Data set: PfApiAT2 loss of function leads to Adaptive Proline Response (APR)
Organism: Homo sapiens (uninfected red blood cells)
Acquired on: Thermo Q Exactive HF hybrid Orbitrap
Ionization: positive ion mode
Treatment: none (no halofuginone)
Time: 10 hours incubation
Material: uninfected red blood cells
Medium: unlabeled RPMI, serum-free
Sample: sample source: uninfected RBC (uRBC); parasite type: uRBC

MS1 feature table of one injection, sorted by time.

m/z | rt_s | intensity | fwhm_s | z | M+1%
187.218 | 569 | 2.8e5 | 3 | - | -
72.081 | 570 | 3.9e5 | 2 | - | -
177.134 | 570 | 3.9e5 | 14 | - | -
140.068 | 570 | 2.2e5 | 13 | - | -
186.214 | 570 | 5.6e5 | 5 | - | -
216.095 | 570 | 2.3e5 | 21 | - | -
104.107 | 571 | 1.4e6 | 3 | - | -
130.086 | 571 | 6.9e5 | 2 | - | -
115.087 | 571 | 1.3e6 | 2 | - | -
187.219 | 571 | 2.5e5 | 3 | - | -
178.059 | 573 | 5.2e5 | 8 | - | -
189.134 | 573 | 2.2e5 | 4 | - | -
110.071 | 573 | 6.4e5 | 5 | 1 | 8
102.128 | 573 | 1.7e6 | 3 | - | -
187.218 | 573 | 2.3e5 | 2 | - | -
72.081 | 573 | 1.3e6 | 5 | - | -
179.005 | 573 | 8.5e5 | 4 | - | -
169.094 | 573 | 2.8e5 | 5 | - | -
89.107 | 574 | 3.2e5 | 6 | - | -
70.065 | 574 | 2.9e5 | 2 | - | -
124.087 | 574 | 8.9e5 | 5 | - | -
141.958 | 574 | 8.9e5 | 49 | - | -
132.077 | 574 | 4.5e5 | 10 | - | -
102.128 | 574 | 1.7e6 | 3 | - | -
116.071 | 575 | 1.6e6 | 3 | - | -
118.065 | 576 | 8.8e5 | 6 | - | -
75.100 | 576 | 8.4e5 | 3 | - | -
83.060 | 576 | 4.7e5 | 15 | - | -
72.081 | 577 | 7.9e5 | 2 | - | -
186.213 | 577 | 5.5e5 | 9 | - | -
102.128 | 577 | 1.7e6 | 2 | - | -
431.133 | 577 | 6.5e5 | 13 | 2 | 59
102.128 | 577 | 1.6e6 | 1 | - | -
124.087 | 578 | 9.9e5 | 2 | - | -
187.219 | 578 | 3.0e5 | 2 | - | -
187.218 | 578 | 2.6e5 | 3 | - | -
124.087 | 579 | 9.1e5 | 2 | - | -
186.213 | 579 | 5.8e5 | 4 | - | -
165.113 | 579 | 3.0e5 | 52 | - | -
230.152 | 580 | 2.2e5 | 4 | - | -
75.100 | 580 | 7.9e5 | 1 | - | -
164.110 | 580 | 3.9e5 | 4 | - | -
118.065 | 581 | 8.0e5 | 9 | - | -
75.100 | 582 | 7.7e5 | 3 | - | -
141.066 | 582 | 2.7e5 | 6 | - | -
186.213 | 583 | 5.5e5 | 6 | - | -
187.219 | 583 | 2.8e5 | 3 | - | -
124.087 | 583 | 8.7e5 | 3 | - | -
104.107 | 584 | 8.8e5 | 7 | - | -
272.106 | 584 | 4.4e5 | 5 | 1 | 17
187.219 | 585 | 2.8e5 | 1 | - | -
114.092 | 586 | 3.9e5 | 4 | - | -
102.128 | 586 | 1.9e6 | 9 | - | -
145.105 | 586 | 1.5e6 | 4 | 1 | 5
186.213 | 586 | 6.4e5 | 10 | - | -
124.087 | 587 | 9.3e5 | 6 | - | -
132.102 | 588 | 4.0e5 | 6 | - | -
118.065 | 588 | 9.0e5 | 1 | - | -
216.095 | 588 | 2.6e5 | 21 | - | -
102.128 | 589 | 1.8e6 | 5 | - | -
643.405 | 589 | 2.4e5 | 5 | 1 | 24
186.213 | 590 | 5.6e5 | 10 | - | -
156.077 | 590 | 4.8e5 | 9 | - | -
187.219 | 590 | 2.6e5 | 2 | 1 | 21
72.081 | 591 | 3.2e5 | 2 | - | -
408.130 | 592 | 1.4e6 | 16 | - | -
102.128 | 592 | 1.6e6 | 2 | - | -
161.128 | 592 | 3.9e5 | 4 | 1 | 8
178.086 | 593 | 4.6e5 | 4 | 1 | 13
124.087 | 593 | 7.3e5 | 1 | - | -
102.128 | 594 | 1.7e6 | 6 | - | -
124.087 | 594 | 8.2e5 | 1 | - | -
408.632 | 594 | 7.4e5 | 14 | 1 | 10
174.160 | 594 | 3.3e5 | 8 | - | -
187.218 | 594 | 2.4e5 | 3 | - | -
72.081 | 595 | 2.7e5 | 1 | - | -
104.107 | 596 | 1.3e6 | 3 | 1 | 6
182.985 | 596 | 9.1e5 | 4 | 1 | 6
90.977 | 596 | 4.7e5 | 1 | - | -
156.042 | 596 | 3.7e5 | 1 | - | -
132.077 | 596 | 3.3e5 | 1 | - | -
185.115 | 596 | 2.2e5 | 83 | - | -
118.065 | 596 | 8.3e5 | 10 | - | -
407.624 | 596 | 2.5e5 | 11 | - | -
203.150 | 597 | 8.3e5 | 5 | 1 | 9
124.087 | 597 | 8.3e5 | 5 | - | -
407.122 | 598 | 4.7e5 | 17 | - | -
144.982 | 598 | 9.2e5 | 12 | - | -
102.128 | 599 | 1.7e6 | 2 | - | -
186.213 | 600 | 5.5e5 | 6 | - | -
449.624 | 600 | 2.2e5 | 6 | - | -
188.175 | 600 | 1.2e6 | 5 | 1 | 9
102.128 | 601 | 1.6e6 | 1 | - | -
187.219 | 601 | 2.5e5 | 3 | - | -
187.218 | 603 | 2.3e5 | 1 | - | -
102.128 | 603 | 1.6e6 | 3 | - | -
187.218 | 604 | 2.8e5 | 1 | - | -
118.065 | 604 | 9.1e5 | 9 | - | -
124.087 | 604 | 7.3e5 | 5 | - | -
186.213 | 604 | 5.3e5 | 3 | - | -
146.154 | 604 | 2.2e5 | 53 | - | -
102.128 | 605 | 1.8e6 | 3 | - | -
83.060 | 605 | 4.3e5 | 22 | - | -
186.213 | 606 | 5.9e5 | 9 | - | -
187.218 | 606 | 2.8e5 | 1 | - | -
72.081 | 606 | 2.7e5 | 5 | - | -
187.219 | 606 | 2.9e5 | 2 | - | -
77.038 | 607 | 2.2e5 | 29 | - | -
244.111 | 608 | 1.0e6 | 5 | - | -
75.100 | 608 | 8.2e5 | 4 | - | -
124.087 | 608 | 7.3e5 | 1 | - | -
84.960 | 608 | 5.8e5 | 59 | - | -
282.067 | 608 | 2.6e5 | 4 | - | -
184.073 | 609 | 3.5e5 | 2 | - | -
104.107 | 609 | 1.2e6 | 2 | - | -
184.133 | 609 | 4.0e5 | 5 | - | -
107.070 | 609 | 4.0e5 | 27 | - | -
187.218 | 609 | 2.8e5 | 4 | - | -
464.299 | 609 | 2.8e5 | 6 | 3 | 64
75.100 | 610 | 8.4e5 | 1 | - | -
124.087 | 610 | 7.6e5 | 3 | - | -
186.213 | 611 | 5.5e5 | 3 | - | -
72.081 | 612 | 2.2e5 | 2 | - | -
124.087 | 612 | 7.9e5 | 2 | - | -
141.958 | 612 | 4.9e5 | 1 | - | -
102.128 | 612 | 1.5e6 | 2 | - | -
187.219 | 613 | 2.7e5 | 4 | - | -
75.100 | 614 | 7.7e5 | 2 | - | -
186.213 | 615 | 5.7e5 | 7 | - | -
104.107 | 615 | 7.4e5 | 3 | - | -
187.219 | 615 | 3.2e5 | 2 | - | -
75.100 | 617 | 8.0e5 | 7 | - | -
102.128 | 618 | 1.7e6 | 7 | - | -
104.107 | 618 | 1.9e6 | 3 | - | -
72.081 | 618 | 2.5e5 | 5 | - | -
124.087 | 619 | 8.1e5 | 8 | - | -
186.213 | 619 | 5.9e5 | 9 | - | -
187.219 | 620 | 2.6e5 | 2 | - | -
100.112 | 621 | 2.3e5 | 50 | - | -
102.128 | 621 | 1.6e6 | 5 | - | -
479.309 | 621 | 2.8e5 | 5 | - | -
187.218 | 622 | 2.5e5 | 4 | - | -
124.087 | 622 | 7.2e5 | 1 | - | -
104.107 | 622 | 2.1e6 | 2 | - | -
188.115 | 622 | 2.1e5 | 5 | - | -
215.139 | 623 | 4.5e5 | 6 | 1 | 16
170.092 | 623 | 4.3e5 | 18 | - | -
478.974 | 623 | 3.2e5 | 6 | - | -
72.081 | 623 | 2.3e5 | 2 | - | -
124.087 | 623 | 7.3e5 | 1 | - | -
186.232 | 623 | 4.3e5 | 7 | - | -
104.107 | 624 | 2.1e6 | 1 | - | -
124.087 | 624 | 7.2e5 | 3 | - | -
399.144 | 624 | 3.0e5 | 7 | - | -
186.213 | 625 | 5.8e5 | 17 | - | -
102.128 | 625 | 1.7e6 | 4 | - | -
72.081 | 625 | 2.4e5 | 2 | - | -
118.065 | 625 | 8.3e5 | 18 | - | -
187.219 | 626 | 2.5e5 | 3 | - | -
75.100 | 626 | 8.3e5 | 1 | - | -
214.100 | 626 | 4.2e5 | 29 | - | -
175.144 | 627 | 3.5e5 | 5 | - | -
230.140 | 627 | 2.3e5 | 104 | - | -
187.218 | 628 | 2.8e5 | 3 | - | -
252.144 | 629 | 3.5e5 | 5 | - | -
72.081 | 629 | 2.6e5 | 3 | - | -
184.073 | 630 | 2.9e5 | 4 | - | -
220.105 | 630 | 1.3e6 | 5 | - | -
257.172 | 630 | 5.2e5 | 5 | 1 | 12
187.218 | 630 | 2.6e5 | 3 | - | -
236.079 | 630 | 1.7e6 | 5 | 1 | 14
102.128 | 630 | 1.6e6 | 2 | - | -
216.096 | 631 | 2.7e5 | 75 | - | -
417.222 | 631 | 2.1e5 | 3 | 1 | 30
113.108 | 631 | 1.4e6 | 2 | - | -
124.087 | 631 | 6.5e5 | 1 | - | -
77.038 | 632 | 2.2e5 | 11 | - | -
75.100 | 633 | 9.4e5 | 4 | - | -
107.070 | 633 | 4.5e5 | 13 | - | -
83.060 | 633 | 4.3e5 | 28 | - | -
102.128 | 633 | 1.7e6 | 2 | - | -
72.081 | 633 | 2.7e5 | 4 | - | -
104.107 | 634 | 1.3e6 | 1 | - | -
493.650 | 634 | 4.2e5 | 5 | 1 | 21
493.985 | 635 | 2.8e5 | 6 | - | -
199.188 | 635 | 4.5e5 | 330 | - | -
280.092 | 637 | 1.1e6 | 4 | 1 | 13
296.065 | 637 | 3.3e5 | 4 | - | -
102.128 | 638 | 1.6e6 | 2 | - | -
118.065 | 638 | 8.7e5 | 5 | - | -
186.213 | 639 | 6.1e5 | 12 | - | -
187.218 | 639 | 2.9e5 | 5 | - | -
72.081 | 639 | 2.5e5 | 7 | - | -
124.087 | 639 | 6.5e5 | 1 | - | -
102.128 | 640 | 1.5e6 | 3 | - | -
102.128 | 641 | 1.5e6 | 3 | - | -
216.094 | 642 | 2.3e5 | 38 | - | -
75.100 | 642 | 7.9e5 | 2 | - | -
124.087 | 643 | 6.6e5 | 3 | - | -
75.100 | 643 | 8.0e5 | 5 | - | -
75.100 | 644 | 7.6e5 | 1 | - | -
186.214 | 644 | 6.2e5 | 6 | - | -
89.060 | 644 | 2.6e5 | 96 | - | -
187.219 | 646 | 2.8e5 | 5 | - | -
508.326 | 646 | 4.7e5 | 4 | - | -
508.994 | 646 | 2.4e5 | 4 | - | -
118.065 | 647 | 8.6e5 | 9 | - | -
144.982 | 647 | 8.1e5 | 40 | - | -
508.660 | 647 | 3.4e5 | 5 | - | -
102.128 | 648 | 1.6e6 | 9 | - | -
124.087 | 648 | 6.8e5 | 6 | - | -
104.107 | 648 | 1.7e6 | 2 | 1 | 6
72.081 | 649 | 3.0e5 | 8 | - | -
186.213 | 649 | 5.9e5 | 8 | - | -
124.087 | 649 | 5.7e5 | 1 | - | -
187.219 | 649 | 3.0e5 | 2 | - | -
75.100 | 649 | 8.2e5 | 4 | - | -
72.081 | 650 | 4.1e5 | 1 | - | -
186.213 | 652 | 6.2e5 | 9 | - | -
129.139 | 652 | 1.8e6 | 3 | - | -
187.219 | 652 | 2.8e5 | 5 | - | -
118.065 | 653 | 8.2e5 | 10 | - | -
124.087 | 653 | 6.2e5 | 4 | - | -
129.139 | 653 | 2.3e6 | 2 | - | -
102.128 | 654 | 1.5e6 | 2 | - | -
72.081 | 654 | 8.0e5 | 3 | - | -
146.154 | 654 | 2.2e5 | 38 | - | -
72.081 | 654 | 7.8e5 | 1 | - | -
100.112 | 655 | 2.2e5 | 21 | - | -
104.107 | 655 | 8.2e5 | 10 | - | -
75.100 | 656 | 8.0e5 | 2 | - | -
187.218 | 656 | 3.0e5 | 3 | - | -
77.038 | 656 | 2.1e5 | 12 | - | -
124.087 | 657 | 6.1e5 | 6 | - | -
102.128 | 657 | 1.5e6 | 1 | - | -
83.060 | 658 | 3.9e5 | 23 | - | -
102.128 | 659 | 1.6e6 | 2 | - | -
72.081 | 660 | 1.0e6 | 6 | - | -
523.001 | 660 | 3.9e5 | 6 | - | -
187.218 | 660 | 2.5e5 | 3 | - | -
112.112 | 660 | 7.5e5 | 9 | - | -
523.336 | 660 | 3.6e5 | 6 | - | -
123.595 | 661 | 1.0e6 | 3 | - | -
124.087 | 661 | 5.9e5 | 2 | - | -
214.081 | 662 | 3.5e5 | 3 | - | -
102.128 | 664 | 1.6e6 | 3 | - | -
72.081 | 664 | 1.2e6 | 3 | 1 | 5
147.162 | 664 | 4.8e5 | 44 | - | -
144.982 | 664 | 7.1e5 | 72 | 1 | 7
186.213 | 664 | 6.1e5 | 9 | - | -
187.219 | 664 | 2.7e5 | 2 | - | -
186.213 | 665 | 6.3e5 | 3 | - | -
107.070 | 666 | 4.8e5 | 31 | - | -
205.155 | 666 | 4.4e5 | 6 | - | -
72.081 | 667 | 9.2e5 | 2 | - | -
187.218 | 668 | 3.3e5 | 5 | - | -
104.107 | 668 | 1.1e6 | 1 | - | -
118.065 | 668 | 8.3e5 | 6 | - | -
112.112 | 668 | 7.9e5 | 3 | - | -
118.065 | 670 | 7.6e5 | 1 | - | -
146.154 | 671 | 2.4e5 | 4 | - | -
72.081 | 671 | 9.9e5 | 3 | - | -
187.218 | 671 | 2.9e5 | 5 | - | -
485.280 | 671 | 2.5e5 | 6 | - | -
118.065 | 672 | 8.4e5 | 4 | - | -
72.081 | 672 | 9.8e5 | 2 | - | -
214.079 | 672 | 4.3e5 | 68 | - | -
146.159 | 672 | 2.8e5 | 11 | - | -
484.276 | 673 | 1.1e6 | 7 | - | -
186.213 | 673 | 6.5e5 | 10 | - | -
124.087 | 673 | 6.3e5 | 13 | 1 | 11
537.677 | 673 | 3.3e5 | 8 | 3 | 91
102.128 | 673 | 1.5e6 | 3 | - | -
72.081 | 675 | 9.5e5 | 1 | - | -
186.213 | 675 | 5.7e5 | 3 | - | -
72.081 | 676 | 9.0e5 | 3 | - | -
186.213 | 676 | 6.2e5 | 7 | - | -
245.233 | 676 | 3.1e5 | 14 | - | -
146.160 | 676 | 2.4e5 | 14 | - | -
146.159 | 677 | 2.4e5 | 19 | - | -
146.154 | 678 | 2.3e5 | 7 | - | -
102.128 | 678 | 1.6e6 | 7 | - | -
72.081 | 678 | 9.3e5 | 5 | - | -
83.060 | 679 | 4.2e5 | 30 | - | -
195.123 | 679 | 2.2e5 | 258 | - | -
124.087 | 679 | 5.5e5 | 2 | - | -
187.218 | 680 | 2.9e5 | 2 | - | -
118.065 | 681 | 8.4e5 | 16 | - | -
186.213 | 681 | 5.9e5 | 5 | - | -
129.102 | 683 | 6.5e5 | 7 | 1 | 10
124.087 | 683 | 5.4e5 | 5 | - | -
102.128 | 684 | 1.3e6 | 3 | - | -
118.087 | 684 | 1.6e6 | 8 | - | -
186.213 | 684 | 5.5e5 | 7 | - | -
187.218 | 685 | 3.0e5 | 5 | 1 | 16
72.081 | 685 | 7.8e5 | 3 | - | -
552.686 | 686 | 3.2e5 | 5 | - | -
146.154 | 686 | 2.1e5 | 7 | - | -
130.086 | 687 | 3.3e5 | 7 | - | -
552.352 | 687 | 3.0e5 | 7 | 1 | 25
187.218 | 687 | 2.6e5 | 3 | - | -
216.095 | 687 | 2.7e5 | 28 | - | -
75.100 | 688 | 7.1e5 | 1 | - | -
72.081 | 688 | 8.3e5 | 3 | - | -
77.038 | 688 | 2.1e5 | 9 | - | -
187.218 | 689 | 3.0e5 | 3 | - | -
214.647 | 689 | 1.1e6 | 6 | 2 | 27
161.165 | 689 | 5.1e5 | 11 | 1 | 11
124.087 | 690 | 5.2e5 | 6 | - | -
72.081 | 690 | 8.2e5 | 2 | - | -
89.060 | 690 | 3.2e5 | 39 | - | -
184.073 | 691 | 1.8e6 | 20 | 1 | 7
186.213 | 691 | 5.9e5 | 11 | - | -
118.065 | 691 | 8.1e5 | 2 | - | -
102.128 | 691 | 1.5e6 | 7 | - | -
112.112 | 692 | 5.8e5 | 4 | - | -
187.219 | 692 | 2.5e5 | 3 | - | -
194.154 | 693 | 3.0e5 | 59 | - | -
102.128 | 694 | 1.4e6 | 3 | - | -
72.081 | 694 | 7.6e5 | 2 | - | -
118.065 | 694 | 7.9e5 | 2 | - | -
124.087 | 695 | 5.7e5 | 14 | - | -
72.081 | 696 | 6.2e5 | 2 | - | -
77.038 | 696 | 2.1e5 | 7 | - | -
129.139 | 697 | 2.0e6 | 2 | - | -
252.664 | 697 | 3.4e5 | 6 | 2 | 25
187.219 | 697 | 3.0e5 | 10 | - | -
187.219 | 698 | 2.4e5 | 3 | - | -
118.086 | 698 | 1.7e6 | 7 | - | -
252.163 | 698 | 1.7e6 | 5 | - | -
118.065 | 698 | 8.5e5 | 6 | - | -
186.213 | 698 | 7.0e5 | 12 | - | -
107.070 | 698 | 4.5e5 | 34 | - | -
114.092 | 698 | 4.4e5 | 117 | - | -
179.120 | 699 | 2.2e5 | 2 | - | -
84.960 | 699 | 5.0e5 | 35 | - | -
129.139 | 699 | 2.1e6 | 2 | - | -
422.128 | 699 | 4.8e5 | 32 | - | -
214.079 | 699 | 4.7e5 | 65 | - | -
75.100 | 700 | 7.9e5 | 12 | - | -
567.361 | 700 | 2.4e5 | 6 | 3 | 84
112.112 | 700 | 5.0e5 | 36 | - | -
146.154 | 700 | 2.3e5 | 75 | - | -
89.060 | 700 | 2.7e5 | 53 | - | -
170.123 | 701 | 2.4e5 | 5 | - | -
180.131 | 701 | 7.6e5 | 6 | 2 | 13
72.081 | 701 | 6.1e5 | 2 | 1 | 9
567.027 | 701 | 3.0e5 | 3 | - | -
147.612 | 702 | 3.0e5 | 5 | - | -
216.095 | 702 | 2.6e5 | 43 | - | -
228.170 | 702 | 2.2e5 | 5 | - | -
229.154 | 702 | 4.0e5 | 5 | - | -
243.157 | 703 | 2.9e5 | 6 | 2 | 30
187.219 | 704 | 2.7e5 | 2 | - | -
129.139 | 705 | 2.0e6 | 3 | - | -
102.128 | 705 | 1.4e6 | 5 | - | -
118.065 | 705 | 8.5e5 | 10 | - | -
141.958 | 705 | 7.5e5 | 98 | - | -
186.214 | 705 | 6.3e5 | 6 | - | -
187.219 | 705 | 2.9e5 | 3 | - | -
422.629 | 705 | 2.9e5 | 21 | - | -
72.081 | 706 | 6.5e5 | 3 | - | -
129.139 | 706 | 2.0e6 | 2 | - | -
102.128 | 706 | 1.3e6 | 3 | - | -
186.213 | 707 | 5.7e5 | 3 | - | -
118.086 | 708 | 1.6e6 | 21 | - | -
186.213 | 708 | 5.7e5 | 6 | - | -
75.100 | 710 | 6.8e5 | 1 | - | -
72.081 | 710 | 5.9e5 | 4 | - | -
187.219 | 711 | 2.8e5 | 6 | - | -
124.087 | 711 | 4.7e5 | 3 | - | -
216.096 | 711 | 2.8e5 | 35 | - | -
72.081 | 712 | 5.7e5 | 3 | - | -
229.088 | 712 | 5.1e5 | 5 | 2 | 19
457.168 | 712 | 3.9e5 | 5 | 1 | 18
102.128 | 713 | 1.4e6 | 6 | - | -
186.213 | 713 | 6.3e5 | 9 | - | -
107.070 | 713 | 4.6e5 | 48 | - | -
141.958 | 713 | 9.3e5 | 14 | - | -
118.065 | 714 | 8.1e5 | 10 | - | -
72.081 | 715 | 5.7e5 | 1 | - | -
102.128 | 716 | 1.3e6 | 2 | - | -
124.087 | 716 | 4.8e5 | 4 | - | -
72.081 | 717 | 5.1e5 | 2 | - | -
582.037 | 717 | 2.7e5 | 5 | - | -
124.087 | 717 | 4.3e5 | 5 | - | -
370.253 | 718 | 7.2e5 | 7 | 1 | 14
187.219 | 718 | 3.0e5 | 3 | - | -
77.038 | 718 | 2.2e5 | 15 | - | -
102.128 | 719 | 1.3e6 | 5 | - | -
72.081 | 722 | 5.7e5 | 7 | - | -
187.218 | 722 | 2.8e5 | 2 | - | -
694.978 | 722 | 2.4e5 | 2 | - | -
118.086 | 722 | 1.4e6 | 1 | - | -
124.087 | 722 | 4.4e5 | 2 | - | -
794.116 | 722 | 2.6e5 | 2 | - | -
694.852 | 723 | 2.6e5 | 2 | - | -
793.973 | 723 | 2.1e5 | 2 | - | -
118.086 | 723 | 1.4e6 | 1 | - | -
75.100 | 723 | 7.8e5 | 5 | - | -
